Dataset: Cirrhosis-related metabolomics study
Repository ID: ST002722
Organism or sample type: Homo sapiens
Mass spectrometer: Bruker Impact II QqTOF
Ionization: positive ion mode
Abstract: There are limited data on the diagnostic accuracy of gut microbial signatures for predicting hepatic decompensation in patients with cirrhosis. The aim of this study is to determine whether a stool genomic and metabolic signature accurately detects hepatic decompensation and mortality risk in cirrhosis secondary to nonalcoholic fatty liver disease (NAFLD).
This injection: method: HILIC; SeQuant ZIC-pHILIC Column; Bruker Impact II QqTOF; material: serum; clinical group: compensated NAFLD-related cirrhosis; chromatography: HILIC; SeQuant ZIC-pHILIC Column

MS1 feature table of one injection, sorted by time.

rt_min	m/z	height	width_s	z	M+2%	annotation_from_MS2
1.21	492.324	3.5e4	10	1	6
1.21	475.297	1.1e4	9	1	8
1.24	369.352	4.6e3	11	1	-
1.30	344.226	3.9e3	10	1	-
1.31	330.210	3.5e3	9	-	-
1.49	298.274	9.8e3	11	1	-
1.51	396.242	5.3e3	12	1	-
1.64	223.074	2.2e4	13	1	6
1.64	428.115	7.9e3	10	-	-
1.64	633.157	4.1e3	10	-	-
1.69	206.048	1.5e4	13	1	7
1.69	239.069	3.0e3	9	-	-
1.69	444.110	2.6e3	6	-	-
1.74	222.043	4.6e3	9	-	-
1.74	394.227	4.0e3	9	-	-
1.79	680.482	1.0e5	9	1	18
1.79	663.455	3.4e4	9	1	-	C42H64O4P+
1.84	776.515	9.9e3	12	-	-
1.89	548.379	2.7e4	18	1	17
1.89	393.286	2.5e4	21	1	-
1.89	631.450	2.3e4	18	2	-
1.89	580.416	2.3e4	15	2	-
1.89	558.402	2.2e4	18	2	-
1.89	551.395	2.2e4	15	2	-
1.89	609.437	2.1e4	15	2	-
1.89	660.471	1.9e4	18	2	-
1.89	529.383	1.9e4	15	2	-
1.89	587.424	1.9e4	15	2	-
1.89	536.390	1.7e4	15	2	-
1.89	507.369	1.5e4	15	2	-
1.89	616.445	1.5e4	15	2	-
1.89	638.458	1.4e4	15	2	-
1.89	565.411	1.3e4	15	2	-
1.89	522.373	1.3e4	21	2	-
1.89	543.397	1.0e4	12	2	-
1.89	485.355	9.8e3	15	2	-
1.89	478.348	8.8e3	18	2	-
1.89	594.431	8.8e3	18	2	-
1.89	667.477	8.7e3	18	2	-
1.89	456.335	8.6e3	18	2	-
